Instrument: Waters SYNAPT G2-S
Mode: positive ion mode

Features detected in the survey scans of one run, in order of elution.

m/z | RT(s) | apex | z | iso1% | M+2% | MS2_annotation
524.367 | 365 | 1.3e4 | 1 | 33 | - |
476.244 | 365 | 1.1e4 | 1 | 26 | - |
570.280 | 370 | 9.6e4 | 1 | 28 | - |
608.236 | 370 | 2.1e4 | 1 | 32 | - |
552.269 | 370 | 1.8e4 | 1 | 32 | 51 |
546.280 | 370 | 1.8e4 | 1 | 30 | - |
664.267 | 370 | 1.3e4 | 1 | 34 | - |
385.273 | 370 | 1.2e4 | 1 | 26 | - |
592.262 | 370 | 1.2e4 | - | - | - |
137.046 | 378 | 2.4e6 | 1 | 5 | - |
307.043 | 378 | 1.6e6 | 1 | 10 | 7 |
291.069 | 378 | 3.7e5 | 1 | 10 | 2 | C10H12N4O5 [M+Na]+
559.148 | 378 | 1.7e5 | 1 | 23 | - | C20H24N8NaO10+
159.028 | 378 | 1.2e5 | 1 | 5 | - |
175.002 | 378 | 8.0e4 | 1 | 6 | 7 |
119.035 | 378 | 5.6e4 | 1 | 6 | - |
603.290 | 378 | 5.5e4 | 1 | 29 | 15 |
341.304 | 378 | 5.0e4 | 1 | 20 | - |
110.035 | 378 | 4.9e4 | 1 | 4 | - |
583.321 | 378 | 3.6e4 | 1 | 29 | - |
565.311 | 378 | 3.2e4 | 1 | 28 | 6 |
659.256 | 378 | 1.5e4 | 1 | 22 | - |
339.288 | 378 | 1.4e4 | - | - | - |
621.301 | 378 | 1.3e4 | 1 | 30 | - |
581.306 | 378 | 1.2e4 | - | - | - |
639.287 | 378 | 1.2e4 | 1 | 30 | - |
623.314 | 378 | 1.2e4 | 1 | 23 | - |
643.283 | 378 | 1.2e4 | 1 | 34 | 27 |
412.283 | 382 | 7.0e4 | 1 | 28 | - |
504.270 | 382 | 4.8e4 | 1 | 26 | 10 |
488.296 | 382 | 2.2e4 | 1 | 27 | - |
313.273 | 382 | 2.2e4 | 1 | 21 | - |
537.279 | 382 | 1.4e4 | - | - | - |
305.160 | 387 | 2.9e4 | - | - | - |
232.154 | 390 | 8.4e4 | 1 | 12 | - |
430.293 | 390 | 4.9e4 | 1 | 25 | 4 | C26H40NO4+
120.081 | 394 | 4.0e5 | 1 | 7 | - | C8H10N+
103.054 | 394 | 5.1e4 | - | - | - |
681.376 | 394 | 2.5e4 | 1 | 39 | - |
166.086 | 394 | 1.4e4 | - | - | - |
694.146 | 394 | 1.3e4 | 1 | 26 | 32 |
462.266 | 399 | 1.3e6 | 1 | 26 | 10 | C26H40NO4S+
480.276 | 399 | 2.2e5 | 1 | 26 | 9 |
337.252 | 399 | 1.2e5 | 1 | 24 | 4 |
536.241 | 399 | 8.1e4 | 1 | 29 | 15 |
554.252 | 399 | 7.1e4 | 1 | 28 | 15 |
520.268 | 399 | 3.7e4 | 1 | 31 | - |
319.241 | 399 | 3.7e4 | 1 | 25 | - |
558.224 | 399 | 3.2e4 | 1 | 28 | 16 |
574.198 | 399 | 3.1e4 | 1 | 31 | 23 |
209.132 | 399 | 1.6e4 | 1 | 19 | - |
498.286 | 399 | 1.6e4 | - | - | - |
595.346 | 403 | 1.2e5 | 1 | 32 | 20 |
180.101 | 403 | 3.7e4 | 1 | 13 | - |
633.302 | 403 | 2.5e4 | 1 | 38 | - |
431.096 | 403 | 1.9e4 | - | - | - |
303.170 | 403 | 1.3e4 | 1 | 19 | - |
617.327 | 403 | 1.1e4 | 1 | 36 | - |
470.263 | 403 | 1.1e4 | - | - | - |
158.118 | 408 | 8.6e5 | 1 | 7 | - |
188.071 | 408 | 2.5e5 | 1 | 10 | - |
146.060 | 408 | 1.6e5 | 1 | 8 | - |
420.134 | 408 | 1.0e5 | 1 | 18 | 11 |
382.178 | 408 | 5.9e4 | 1 | 20 | 5 |
118.065 | 408 | 5.1e4 | - | - | - |
144.081 | 408 | 4.6e4 | - | - | - |
338.189 | 408 | 3.7e4 | 1 | 20 | - |
170.060 | 408 | 2.0e4 | - | - | - |
404.160 | 408 | 2.0e4 | 1 | 22 | - |
761.300 | 408 | 1.7e4 | 1 | 42 | - |
475.169 | 408 | 1.6e4 | 1 | 27 | - |
159.092 | 408 | 1.4e4 | 1 | 12 | - |
196.073 | 411 | 4.7e4 | 1 | 11 | - |
230.070 | 416 | 1.2e4 | - | - | - |
593.330 | 420 | 8.3e4 | 1 | 35 | - |
244.079 | 424 | 2.7e5 | 1 | 8 | - |
153.041 | 424 | 8.7e4 | - | - | - |
276.180 | 424 | 4.4e4 | 1 | 15 | - |
246.181 | 424 | 3.1e4 | 1 | 13 | - |
136.014 | 424 | 2.7e4 | - | - | - |
228.952 | 424 | 2.5e4 | - | - | - |
260.053 | 424 | 2.1e4 | - | - | - |
534.293 | 424 | 2.1e4 | 1 | 27 | 13 |
159.113 | 424 | 2.0e4 | - | - | - |
226.068 | 424 | 1.8e4 | - | - | - |
514.332 | 424 | 1.7e4 | - | - | - |
110.035 | 424 | 1.5e4 | - | - | - |
796.522 | 424 | 1.3e4 | 1 | 49 | - |
357.249 | 424 | 1.1e4 | - | - | - |
182.058 | 429 | 3.2e5 | 1 | 7 | 6 |
355.262 | 429 | 1.8e5 | 1 | 21 | - |
430.314 | 429 | 1.5e4 | 1 | 27 | - |
144.102 | 432 | 8.1e5 | 1 | 6 | - |
166.084 | 432 | 1.5e5 | - | - | - |
591.314 | 432 | 1.6e4 | 1 | 52 | - |
152.057 | 437 | 1.1e5 | - | - | - | C5H6N5O+
322.054 | 437 | 3.7e4 | 1 | 11 | 8 |
306.080 | 437 | 1.5e4 | - | - | - |
118.086 | 441 | 7.3e5 | 1 | 5 | - |
156.042 | 441 | 3.0e5 | 1 | 5 | 7 |
140.068 | 441 | 2.0e5 | 1 | 5 | - |
257.147 | 441 | 1.6e5 | 1 | 10 | - |
218.138 | 441 | 2.8e4 | 1 | 10 | - |
112.052 | 441 | 2.7e4 | - | - | - |
355.262 | 445 | 5.5e4 | 1 | 26 | - |
373.273 | 445 | 1.2e4 | 1 | 25 | - | C24H37O3+
357.277 | 449 | 2.1e4 | 1 | 27 | - | C24H37O2+
357.249 | 449 | 1.6e4 | - | - | - |
593.306 | 449 | 1.2e4 | - | - | - |
167.049 | 453 | 7.6e4 | 1 | 6 | 4 |
104.107 | 458 | 2.0e5 | 1 | 6 | - |
773.074 | 469 | 1.5e5 | 1 | 16 | 28 |
126.022 | 469 | 1.0e5 | 1 | 2 | 5 |
414.001 | 469 | 3.3e4 | 1 | 9 | - |
288.987 | 469 | 1.9e4 | - | - | - |
200.122 | 469 | 1.8e4 | 1 | 10 | - |
108.011 | 469 | 1.7e4 | - | - | - |
789.045 | 469 | 1.5e4 | - | - | - |
539.019 | 469 | 1.4e4 | - | - | - |
163.977 | 469 | 1.4e4 | - | - | - |
634.313 | 474 | 1.4e4 | - | - | - |
357.249 | 478 | 4.1e4 | 1 | 18 | - |
444.161 | 478 | 1.5e4 | 1 | 15 | 13 |
138.055 | 481 | 1.4e5 | 1 | 7 | - |
262.164 | 481 | 1.3e5 | 1 | 12 | - |
120.102 | 481 | 4.1e4 | - | - | - |
102.091 | 481 | 1.9e4 | - | - | - |
122.071 | 486 | 3.4e4 | 1 | 7 | - |
144.048 | 486 | 3.3e4 | - | - | - |
201.934 | 486 | 1.3e4 | - | - | - |
204.123 | 490 | 2.4e5 | 1 | 9 | - |
145.050 | 490 | 2.6e4 | - | - | - |
136.076 | 495 | 5.6e4 | 1 | 9 | - |
119.049 | 495 | 4.5e4 | - | - | - |
609.301 | 495 | 4.2e4 | - | - | - |
123.044 | 495 | 2.9e4 | - | - | - |
147.044 | 495 | 2.7e4 | - | - | - |
165.055 | 495 | 2.0e4 | - | - | - |
430.155 | 495 | 1.7e4 | - | - | - |
593.327 | 495 | 1.5e4 | - | - | - |
355.262 | 495 | 1.5e4 | - | - | - |
171.149 | 498 | 1.3e5 | 1 | 9 | - | C9H19N2O+
188.176 | 498 | 9.2e4 | 1 | 10 | - |
100.076 | 498 | 6.6e4 | 1 | 6 | - |
521.176 | 498 | 6.3e4 | 1 | 25 | - |
500.247 | 498 | 1.6e4 | - | - | - |
322.187 | 498 | 1.5e4 | - | - | - |
414.000 | 503 | 3.6e4 | 1 | 9 | 17 |
789.044 | 503 | 1.9e4 | 1 | 30 | - |
539.019 | 503 | 1.5e4 | 1 | 18 | - |
251.036 | 503 | 1.4e4 | - | - | - |
311.159 | 507 | 2.3e5 | 1 | 14 | - |
276.144 | 507 | 1.9e5 | 1 | 12 | 3 |
773.074 | 507 | 1.6e5 | 1 | 18 | 29 |
258.133 | 507 | 8.5e4 | 1 | 14 | - |
230.138 | 507 | 5.8e4 | 1 | 16 | - |
402.124 | 507 | 3.6e4 | 1 | 18 | - |
332.110 | 507 | 1.8e4 | - | - | - |
302.218 | 507 | 1.7e4 | - | - | - |
163.978 | 507 | 1.7e4 | - | - | - |
398.029 | 507 | 1.6e4 | - | - | - |
310.128 | 507 | 1.4e4 | - | - | - |
427.138 | 511 | 2.0e5 | - | - | - | C16H23N6O6S+
211.069 | 511 | 1.2e5 | - | - | - |
136.062 | 511 | 8.5e4 | - | - | - |
186.087 | 511 | 3.4e4 | - | - | - |
530.250 | 511 | 2.8e4 | - | - | - |
156.077 | 511 | 2.5e4 | - | - | - |
157.061 | 511 | 1.8e4 | - | - | - |
111.055 | 511 | 1.6e4 | - | - | - |
316.136 | 511 | 1.6e4 | - | - | - |
811.029 | 511 | 1.6e4 | - | - | - |
144.065 | 511 | 1.4e4 | - | - | - |
248.149 | 516 | 2.2e6 | 1 | 10 | - |
189.076 | 516 | 9.2e4 | - | - | - |
234.149 | 516 | 7.2e4 | - | - | - |
110.071 | 516 | 5.2e4 | - | - | - |
276.089 | 516 | 4.9e4 | - | - | - |
348.169 | 516 | 4.1e4 | - | - | - |
294.100 | 516 | 3.0e4 | - | - | - |
407.227 | 516 | 1.7e4 | 1 | 40 | - |
455.166 | 516 | 1.5e4 | - | - | - |
145.050 | 516 | 1.4e4 | - | - | - |
617.360 | 516 | 1.2e4 | - | - | - |
323.038 | 519 | 1.1e6 | - | - | - |
389.130 | 519 | 8.3e4 | - | - | - |
379.120 | 519 | 7.7e4 | - | - | - |
373.157 | 519 | 6.3e4 | - | - | - |
203.052 | 519 | 5.8e4 | - | - | - |
460.167 | 519 | 3.8e4 | - | - | - |
395.094 | 519 | 3.7e4 | - | - | - |
253.116 | 519 | 2.2e4 | - | - | - |
240.053 | 519 | 2.0e4 | - | - | - |
263.073 | 519 | 1.3e4 | - | - | - |
383.202 | 519 | 1.2e4 | - | - | - |
624.291 | 519 | 1.1e4 | - | - | - |
380.094 | 524 | 3.1e5 | 1 | 11 | 9 |
364.120 | 524 | 2.2e5 | 1 | 12 | - | C12H23NNaO10+
262.128 | 524 | 1.4e5 | - | - | - | C11H20NO6+
216.123 | 524 | 5.2e4 | - | - | - |
277.089 | 524 | 5.1e4 | - | - | - |
202.068 | 524 | 3.3e4 | - | - | - |
143.031 | 524 | 2.0e4 | - | - | - |
419.141 | 524 | 1.5e4 | - | - | - |
244.079 | 524 | 1.4e4 | - | - | - |
307.043 | 524 | 1.3e4 | - | - | - |
342.138 | 524 | 1.3e4 | - | - | - |
795.361 | 528 | 1.5e5 | - | - | - |
204.134 | 528 | 6.5e4 | - | - | - |
157.097 | 528 | 4.9e4 | - | - | - |
516.311 | 528 | 4.0e4 | - | - | - |
288.202 | 528 | 3.2e4 | - | - | - |
780.391 | 528 | 3.2e4 | - | - | - |
116.070 | 528 | 1.2e4 | - | - | - |
186.106 | 537 | 2.1e6 | 1 | 8 | 3 |
230.096 | 537 | 9.1e5 | 1 | 9 | - | C9H16N3O2S+
457.167 | 537 | 4.3e5 | 1 | 19 | - |
268.051 | 537 | 3.4e5 | - | - | - |
127.033 | 537 | 3.3e5 | - | - | - |
297.144 | 537 | 1.6e5 | - | - | - | C14H21N2O5+
495.122 | 537 | 1.4e5 | 1 | 21 | - |
252.077 | 537 | 9.1e4 | - | - | - |
184.090 | 537 | 7.0e4 | - | - | - |
176.128 | 537 | 6.1e4 | - | - | - |
479.148 | 537 | 5.6e4 | - | - | - |
164.988 | 537 | 4.6e4 | - | - | - |
310.115 | 537 | 3.8e4 | - | - | - |
398.093 | 537 | 3.3e4 | - | - | - |
185.097 | 537 | 3.2e4 | - | - | - |
354.104 | 537 | 1.4e4 | - | - | - |
160.097 | 545 | 1.1e5 | - | - | - |
203.139 | 545 | 4.7e4 | 1 | 9 | - |
369.248 | 545 | 2.1e4 | 1 | 22 | - |
283.062 | 549 | 1.6e4 | - | - | - |
270.064 | 554 | 1.4e5 | 1 | 8 | - |
252.053 | 554 | 8.2e4 | - | - | - |
417.244 | 554 | 6.2e4 | - | - | - | C17H33N6O6+
290.009 | 554 | 5.6e4 | - | - | - |
326.030 | 554 | 5.0e4 | - | - | - |
143.082 | 554 | 1.8e4 | - | - | - |
204.032 | 554 | 1.6e4 | - | - | - |
201.933 | 566 | 1.4e4 | - | - | - |
363.985 | 570 | 7.4e5 | 1 | 8 | 16 |
243.944 | 570 | 1.6e5 | - | - | - |
195.977 | 570 | 8.1e4 | - | - | - |
461.961 | 570 | 4.7e4 | - | - | - |
281.899 | 570 | 4.3e4 | - | - | - |
308.019 | 570 | 3.8e4 | - | - | - |
245.942 | 570 | 2.5e4 | - | - | - |
310.018 | 570 | 1.5e4 | - | - | - |
469.095 | 575 | 1.2e5 | 1 | 16 | 9 |
507.051 | 575 | 3.3e4 | 1 | 18 | 16 |
165.967 | 579 | 3.6e5 | - | - | - |
361.920 | 579 | 4.9e4 | - | - | - |
167.965 | 579 | 4.2e4 | - | - | - |
557.873 | 579 | 2.4e4 | - | - | - |
655.851 | 579 | 1.7e4 | - | - | - |
626.828 | 579 | 1.5e4 | - | - | - |
176.875 | 584 | 1.2e6 | 1 | 1 | 19 |
136.940 | 584 | 1.5e5 | 1 | 2 | 12 |
332.893 | 584 | 1.0e5 | 1 | 6 | 26 |
234.917 | 584 | 9.9e4 | 1 | 4 | 20 |
372.828 | 584 | 5.2e4 | - | - | - |
528.846 | 584 | 3.9e4 | - | - | - |
470.805 | 584 | 3.1e4 | - | - | - |
666.759 | 584 | 2.8e4 | 1 | 16 | 58 |
568.782 | 584 | 2.5e4 | 1 | 13 | 55 |
804.670 | 584 | 2.4e4 | - | - | - |
430.870 | 584 | 2.3e4 | - | - | - |
806.668 | 584 | 2.0e4 | 1 | 17 | 32 |
412.763 | 584 | 2.0e4 | - | - | - |
764.735 | 584 | 2.0e4 | - | - | - |
374.826 | 584 | 1.8e4 | - | - | - |
530.846 | 584 | 1.7e4 | - | - | - |
608.715 | 584 | 1.6e4 | - | - | - |
290.883 | 584 | 1.6e4 | - | - | - |
510.739 | 584 | 1.4e4 | - | - | - |
766.734 | 584 | 1.4e4 | - | - | - |
486.836 | 584 | 1.3e4 | - | - | - |
472.803 | 584 | 1.3e4 | - | - | - |
180.872 | 584 | 1.3e4 | - | - | - |
330.818 | 584 | 1.3e4 | - | - | - |
706.693 | 584 | 1.2e4 | 1 | 31 | 74 |
200.068 | 587 | 4.2e4 | - | - | - |
314.787 | 587 | 2.8e4 | - | - | - |
452.698 | 587 | 1.6e4 | - | - | - |
370.753 | 587 | 1.5e4 | - | - | - |
162.113 | 592 | 3.8e5 | 1 | 6 | 1 |
103.039 | 592 | 2.8e4 | - | - | - |
447.024 | 596 | 2.4e4 | - | - | - |
409.068 | 596 | 1.2e4 | - | - | - |
333.086 | 599 | 1.4e4 | - | - | - |
304.175 | 608 | 7.8e5 | - | - | - |
348.069 | 608 | 5.9e4 | - | - | - |
385.128 | 613 | 2.6e5 | 1 | 15 | 5 | C14H21N6O5S+
423.083 | 613 | 1.2e5 | - | - | - |
136.062 | 613 | 1.1e5 | 1 | 6 | - | C5H6N5+
130.050 | 613 | 7.0e4 | 1 | 7 | - |
250.074 | 613 | 6.6e4 | - | - | - |
134.027 | 613 | 5.0e4 | - | - | - |
359.203 | 617 | 2.3e5 | - | - | - | C14H27N6O5+
110.071 | 617 | 1.4e5 | 1 | 6 | - |
156.077 | 617 | 6.8e4 | 1 | 7 | - | C6H9N3O2 [M+H]+
422.104 | 617 | 6.4e4 | - | - | - |
276.144 | 617 | 4.9e4 | - | - | - |
229.155 | 617 | 2.1e4 | - | - | - |
304.198 | 617 | 1.3e4 | - | - | - |
229.118 | 617 | 1.2e4 | - | - | - |
588.188 | 622 | 3.2e5 | 1 | 25 | 11 |
334.185 | 622 | 2.1e5 | 1 | 16 | - |
459.146 | 622 | 3.2e4 | - | - | - |
308.091 | 622 | 2.2e4 | - | - | - |
189.087 | 622 | 1.2e4 | - | - | - |
248.112 | 625 | 2.1e5 | - | - | - |
332.170 | 625 | 1.7e5 | 1 | 15 | - |
328.089 | 625 | 6.5e4 | - | - | - |
273.107 | 625 | 6.1e4 | 1 | 13 | - |
291.118 | 625 | 4.9e4 | 1 | 13 | - |
290.134 | 625 | 4.7e4 | - | - | - |
309.128 | 625 | 3.8e4 | 1 | 14 | - |
225.087 | 625 | 3.5e4 | 1 | 12 | - |
296.065 | 625 | 3.0e4 | - | - | - |
104.107 | 625 | 2.8e4 | - | - | - |
215.103 | 625 | 2.2e4 | - | - | - |
208.060 | 625 | 2.2e4 | 1 | 12 | - |
385.039 | 625 | 2.0e4 | - | - | - |
274.187 | 625 | 1.6e4 | - | - | - |
347.084 | 629 | 1.5e5 | 1 | 8 | 10 |
146.118 | 629 | 1.3e5 | - | - | - |
350.083 | 629 | 3.8e4 | - | - | - |
288.143 | 629 | 3.2e4 | - | - | - |
147.077 | 629 | 2.4e4 | - | - | - |
750.241 | 629 | 1.3e4 | - | - | - |
290.159 | 634 | 2.6e5 | - | - | - |
288.228 | 634 | 2.1e4 | - | - | - |
333.069 | 634 | 2.0e4 | - | - | - |
276.144 | 638 | 9.2e5 | 1 | 11 | - |
160.133 | 638 | 5.3e5 | - | - | - |
262.128 | 638 | 1.5e5 | - | - | - |
270.064 | 638 | 1.2e5 | - | - | - | C8H16NO7S+
252.053 | 638 | 7.2e4 | - | - | - |
101.060 | 638 | 5.4e4 | - | - | - |
288.074 | 638 | 4.8e4 | - | - | - |
488.081 | 638 | 4.1e4 | - | - | - |
528.036 | 638 | 1.5e4 | - | - | - |
434.115 | 638 | 1.3e4 | - | - | - |
439.099 | 638 | 1.2e4 | - | - | - |
296.066 | 643 | 3.7e5 | 1 | 7 | - |
334.185 | 643 | 2.4e5 | - | - | - |
236.992 | 643 | 6.6e4 | - | - | - |
376.195 | 643 | 1.9e4 | - | - | - |
189.160 | 643 | 1.8e4 | - | - | - |
348.069 | 646 | 3.2e5 | 1 | 10 | - |
560.077 | 646 | 2.8e5 | - | - | - | C15H24N5O14P2+
598.033 | 646 | 6.0e4 | - | - | - |
542.066 | 646 | 2.2e4 | - | - | - |
212.128 | 646 | 1.7e4 | - | - | - |
258.110 | 651 | 4.0e6 | 1 | 8 | 1 | C8H21NO6P+
104.107 | 651 | 2.2e6 | 1 | 4 | - |
184.073 | 651 | 2.2e5 | - | - | - | C5H15NO4P+
442.963 | 651 | 7.4e4 | - | - | - |
125.000 | 651 | 3.6e4 | - | - | - |
240.099 | 651 | 2.4e4 | - | - | - |
306.154 | 655 | 8.8e5 | - | - | - |
324.128 | 655 | 8.5e4 | 1 | 12 | - |
524.055 | 655 | 8.1e4 | - | - | - |
162.076 | 655 | 5.3e4 | - | - | - |
145.049 | 655 | 4.7e4 | - | - | - |
342.138 | 655 | 4.7e4 | - | - | - |
426.989 | 655 | 3.2e4 | - | - | - |
144.066 | 655 | 3.1e4 | - | - | - |
428.035 | 655 | 3.1e4 | 1 | 13 | - |
325.112 | 655 | 2.1e4 | - | - | - |
127.039 | 655 | 2.0e4 | - | - | - |
274.091 | 655 | 1.8e4 | - | - | - |
163.060 | 655 | 1.3e4 | - | - | - |
381.078 | 659 | 4.9e5 | 1 | 11 | 8 |
357.212 | 659 | 4.0e4 | 1 | 19 | - |
422.125 | 659 | 3.9e4 | - | - | - |
369.212 | 659 | 3.9e4 | 1 | 19 | - |
130.086 | 659 | 1.3e4 | - | - | - |
365.104 | 664 | 2.3e6 | 1 | 12 | 3 |
280.091 | 664 | 9.7e4 | 1 | 8 | - |
267.044 | 664 | 5.9e4 | - | - | - |
221.018 | 664 | 4.4e4 | - | - | - |
305.084 | 664 | 4.2e4 | 1 | 11 | - |
344.146 | 664 | 1.7e4 | - | - | - |
345.126 | 664 | 1.3e4 | - | - | - |
261.144 | 667 | 1.0e6 | - | - | - | C11H21N2O5+
370.051 | 667 | 8.1e5 | - | - | - | C10H14N5NaO7P+
348.069 | 667 | 7.1e5 | - | - | - |
136.062 | 667 | 3.4e5 | - | - | - |
405.146 | 667 | 4.6e4 | - | - | - |
245.062 | 667 | 1.9e4 | - | - | - |
366.130 | 667 | 1.5e4 | - | - | - |
128.954 | 672 | 3.0e5 | - | - | - |
633.005 | 672 | 1.3e5 | - | - | - |
611.023 | 672 | 1.1e5 | - | - | - |
104.992 | 672 | 9.4e4 | - | - | - |
186.995 | 672 | 6.2e4 | - | - | - |
